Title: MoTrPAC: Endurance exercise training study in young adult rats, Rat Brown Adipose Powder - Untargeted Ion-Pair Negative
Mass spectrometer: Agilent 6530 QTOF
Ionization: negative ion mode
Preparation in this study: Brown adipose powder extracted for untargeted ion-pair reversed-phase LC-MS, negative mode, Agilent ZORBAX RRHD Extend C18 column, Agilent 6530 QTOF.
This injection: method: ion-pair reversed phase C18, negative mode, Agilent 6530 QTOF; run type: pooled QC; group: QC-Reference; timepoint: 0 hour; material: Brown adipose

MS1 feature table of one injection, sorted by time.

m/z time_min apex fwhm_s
383.014 3.86 2.8e3 8
130.945 3.87 4.6e3 30
425.063 3.87 4.1e3 11
410.939 3.87 3.5e3 53
507.066 3.87 2.9e3 7
406.992 3.87 2.4e3 5
131.916 3.87 2.1e3 7
500.950 3.87 2.1e3 6
465.017 3.87 2.0e3 8
118.926 3.89 3.2e3 30
534.930 3.89 2.1e3 6
707.885 3.89 1.7e3 9
316.979 3.91 6.2e3 30
505.000 3.91 2.8e3 27
474.968 3.92 5.7e3 28
340.995 3.92 4.7e3 27
516.955 3.92 4.7e3 27
536.919 3.92 2.1e3 25
236.972 3.94 6.5e3 34
232.869 3.94 3.7e3 28
574.945 3.94 3.7e3 10
598.953 3.94 2.3e3 9
638.969 3.94 2.3e3 9
176.988 3.94 1.9e3 24
381.009 3.96 6.1e3 27
422.997 3.96 4.5e3 26
598.957 3.96 3.1e3 22
314.872 3.96 2.1e3 28
578.931 3.96 1.8e3 13
732.928 3.96 1.8e3 25
416.980 3.97 4.0e3 24
435.966 3.97 3.6e3 28
611.924 3.97 2.6e3 27
529.924 3.99 4.4e3 28
318.976 3.99 3.0e3 28
492.940 3.99 2.6e3 11
580.985 3.99 2.5e3 24
370.922 3.99 2.2e3 28
650.922 3.99 2.0e3 20
436.949 3.99 2.0e3 19
